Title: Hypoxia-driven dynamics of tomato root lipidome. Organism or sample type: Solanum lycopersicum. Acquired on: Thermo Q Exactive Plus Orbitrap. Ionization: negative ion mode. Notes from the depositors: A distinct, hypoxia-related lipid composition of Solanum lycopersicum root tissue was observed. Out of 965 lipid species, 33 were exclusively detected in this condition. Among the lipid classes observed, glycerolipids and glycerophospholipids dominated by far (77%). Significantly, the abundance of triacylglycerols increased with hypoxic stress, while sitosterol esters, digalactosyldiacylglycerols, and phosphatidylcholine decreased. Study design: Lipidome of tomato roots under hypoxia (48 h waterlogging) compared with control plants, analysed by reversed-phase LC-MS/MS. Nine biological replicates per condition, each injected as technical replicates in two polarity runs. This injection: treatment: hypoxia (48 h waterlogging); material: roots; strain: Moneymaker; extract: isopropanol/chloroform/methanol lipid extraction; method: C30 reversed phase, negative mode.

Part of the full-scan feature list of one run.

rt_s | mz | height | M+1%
291 | 158.9805 | 6.5e4 | -
292 | 210.9158 | 1.1e5 | -
292 | 163.8963 | 9.2e4 | -
292 | 849.4486 | 5.9e4 | 54
294 | 568.3618 | 2.9e5 | 32
294 | 200.8510 | 2.4e5 | -
294 | 176.9122 | 1.1e5 | -
294 | 144.9281 | 1.1e5 | -
296 | 130.9276 | 3.8e5 | -
296 | 117.9237 | 2.0e5 | -
296 | 144.9175 | 8.0e4 | -
296 | 112.9799 | 7.8e4 | -
296 | 415.8812 | 6.6e4 | -
296 | 158.9673 | 6.4e4 | -
297 | 100.9245 | 5.5e5 | -
297 | 235.9258 | 3.7e5 | -
297 | 304.8984 | 2.5e5 | -
297 | 116.9236 | 1.0e5 | -
297 | 143.9356 | 8.6e4 | -
297 | 305.8967 | 6.6e4 | -
297 | 339.2540 | 6.6e4 | -
297 | 214.9087 | 6.2e4 | -
299 | 101.9400 | 2.7e5 | -
299 | 115.9148 | 1.5e5 | -
299 | 115.9606 | 1.3e5 | -
299 | 119.9229 | 1.3e5 | -
299 | 112.9977 | 5.1e4 | -
300 | 115.8792 | 1.4e5 | -
300 | 398.1400 | 1.0e5 | -
300 | 228.8533 | 8.3e4 | -
300 | 116.8867 | 7.3e4 | -
300 | 694.4301 | 6.9e4 | 47
300 | 353.1426 | 6.5e4 | -
302 | 144.8656 | 9.6e4 | -
302 | 563.3353 | 6.6e4 | -
302 | 419.8754 | 6.3e4 | -
302 | 101.9286 | 5.2e4 | -
308 | 480.3095 | 2.5e5 | 20
308 | 213.9101 | 2.3e5 | 15
308 | 285.2435 | 1.4e5 | -
308 | 144.9784 | 1.0e5 | -
308 | 106.9170 | 8.9e4 | -
308 | 116.9313 | 8.6e4 | -
308 | 335.9121 | 6.6e4 | -
308 | 193.9307 | 6.4e4 | -
308 | 163.9208 | 5.4e4 | -
310 | 144.8670 | 8.2e4 | -
315 | 130.9276 | 4.0e5 | -
315 | 113.0230 | 2.0e5 | -
315 | 115.9595 | 1.5e5 | -
315 | 116.9678 | 7.4e4 | -
316 | 606.3779 | 5.7e4 | -
316 | 132.9274 | 5.4e4 | -
321 | 779.4071 | 2.6e5 | 45
321 | 158.9673 | 1.6e5 | -
321 | 471.3326 | 8.6e4 | 26
321 | 195.9236 | 6.1e4 | -
323 | 115.8783 | 1.6e5 | -
323 | 408.1608 | 8.9e4 | -
323 | 893.3850 | 8.3e4 | -
323 | 482.9571 | 6.5e4 | -
323 | 518.9149 | 5.6e4 | -
323 | 492.1432 | 5.3e4 | -
324 | 112.9800 | 1.3e5 | -
324 | 112.9449 | 1.3e5 | -
326 | 115.9608 | 1.2e5 | -
326 | 113.0239 | 1.1e5 | -
326 | 144.9586 | 9.8e4 | -
326 | 116.9691 | 5.1e4 | -
327 | 342.2074 | 1.5e5 | -
327 | 112.9883 | 1.4e5 | -
327 | 340.8595 | 1.2e5 | -
327 | 353.2487 | 5.0e4 | -
329 | 115.9236 | 1.7e5 | -
329 | 159.0407 | 1.5e5 | -
329 | 116.9235 | 1.1e5 | -
329 | 428.1868 | 1.0e5 | -
329 | 116.9314 | 9.5e4 | -
329 | 144.9284 | 8.4e4 | -
329 | 144.9797 | 7.1e4 | -
329 | 491.7838 | 6.1e4 | -
329 | 132.9269 | 6.0e4 | -
329 | 437.2056 | 5.9e4 | -
329 | 112.9976 | 5.3e4 | -
329 | 643.1786 | 5.0e4 | -
331 | 349.2418 | 2.2e5 | 18
331 | 117.9238 | 2.2e5 | -
331 | 158.9689 | 2.0e5 | -
331 | 260.8989 | 1.7e5 | -
331 | 375.2752 | 1.7e5 | 21
331 | 115.9148 | 1.6e5 | -
331 | 198.8637 | 1.5e5 | -
331 | 265.1442 | 1.4e5 | -
331 | 115.9158 | 1.3e5 | -
331 | 429.1946 | 1.2e5 | -
331 | 202.8566 | 8.8e4 | -
331 | 530.9336 | 6.1e4 | -
331 | 500.9670 | 5.5e4 | -
331 | 465.0086 | 5.3e4 | -
331 | 516.9182 | 5.0e4 | -
332 | 339.2329 | 5.4e5 | 26
332 | 100.9245 | 5.2e5 | -
332 | 130.9277 | 4.1e5 | -
332 | 201.8583 | 3.6e5 | -
332 | 256.9062 | 2.9e5 | -
332 | 113.0230 | 1.9e5 | -
332 | 313.2385 | 1.8e5 | -
332 | 496.9729 | 1.1e5 | -
332 | 498.9701 | 9.0e4 | -
332 | 137.8905 | 7.8e4 | -
332 | 484.9540 | 6.2e4 | -
332 | 280.8983 | 6.0e4 | -
334 | 325.2384 | 3.3e5 | 27
334 | 538.1331 | 3.3e5 | 44
334 | 159.0386 | 1.6e5 | -
334 | 377.1637 | 1.4e5 | -
334 | 422.1616 | 1.2e5 | 37
334 | 383.2592 | 1.1e5 | -
334 | 395.1529 | 1.1e5 | -
334 | 658.3909 | 8.7e4 | -
334 | 314.8607 | 7.5e4 | -
334 | 414.1270 | 7.2e4 | -
334 | 532.9307 | 6.6e4 | -
334 | 427.1625 | 6.3e4 | 40
334 | 179.1068 | 6.1e4 | -
334 | 294.9503 | 5.3e4 | -
335 | 248.9602 | 1.2e5 | -
337 | 134.9206 | 2.3e5 | -
337 | 148.9379 | 1.2e5 | -
337 | 591.2612 | 9.2e4 | 51
337 | 193.9306 | 6.0e4 | -
337 | 112.9976 | 5.7e4 | -
339 | 490.7857 | 6.2e4 | -
340 | 116.8856 | 8.5e4 | -
342 | 386.1403 | 1.6e5 | 26
342 | 341.1425 | 1.3e5 | -
343 | 144.9281 | 1.0e5 | -
345 | 193.9306 | 7.2e4 | -
345 | 100.9286 | 5.3e4 | -
347 | 100.9245 | 5.4e5 | -
347 | 112.9803 | 9.2e4 | -
347 | 408.3349 | 7.9e4 | -
348 | 144.9162 | 1.1e5 | -
348 | 132.9169 | 4.9e4 | -
351 | 341.2696 | 2.5e5 | 29
351 | 144.9783 | 9.4e4 | -
353 | 301.9039 | 8.8e4 | -
353 | 193.9304 | 5.6e4 | -
358 | 299.2591 | 1.4e5 | -
358 | 457.3172 | 7.4e4 | -
361 | 115.9158 | 1.2e5 | -
361 | 403.1580 | 1.1e5 | -
362 | 448.1559 | 2.0e5 | 30
362 | 116.9237 | 9.2e4 | -
362 | 116.8859 | 8.0e4 | -
364 | 130.9277 | 3.8e5 | -
366 | 100.9245 | 4.9e5 | -
366 | 529.3744 | 6.3e4 | -
367 | 665.3579 | 1.3e5 | 39
367 | 193.9307 | 7.8e4 | -
369 | 624.9660 | 5.0e4 | -
369 | 562.1331 | 4.9e4 | -
374 | 112.9975 | 6.3e4 | -
377 | 249.9780 | 1.6e5 | -
377 | 144.9281 | 1.2e5 | -
377 | 116.9235 | 1.0e5 | -
377 | 158.9106 | 6.0e4 | -
377 | 116.8869 | 5.6e4 | -
378 | 100.9245 | 5.0e5 | -
378 | 415.8812 | 6.0e4 | -
378 | 438.1714 | 5.7e4 | -
380 | 471.3327 | 1.9e5 | 33
380 | 762.4351 | 7.9e4 | -
381 | 174.9253 | 5.5e4 | -
381 | 241.9133 | 5.4e4 | -
383 | 210.9158 | 1.1e5 | -
383 | 193.9307 | 7.6e4 | -
384 | 257.9084 | 2.3e5 | -
384 | 537.3068 | 5.2e4 | -
386 | 115.9149 | 1.4e5 | -
386 | 244.8485 | 1.1e5 | -
386 | 144.9168 | 9.1e4 | -
388 | 417.8757 | 3.0e5 | 42
388 | 371.8858 | 5.5e4 | -
389 | 173.9252 | 3.8e5 | -
389 | 213.9101 | 2.1e5 | 16
389 | 115.9155 | 1.6e5 | -
389 | 299.2592 | 1.1e5 | -
389 | 112.9804 | 8.3e4 | -
389 | 112.9975 | 5.9e4 | -
389 | 299.7763 | 5.5e4 | -
391 | 211.0792 | 1.4e5 | -
392 | 115.9235 | 1.7e5 | -
392 | 115.9603 | 1.4e5 | -
392 | 116.9233 | 1.2e5 | -
392 | 213.9180 | 1.1e5 | -
392 | 163.8963 | 6.6e4 | -
392 | 132.9275 | 5.5e4 | -
394 | 293.8698 | 1.0e5 | -
394 | 287.9036 | 8.8e4 | -
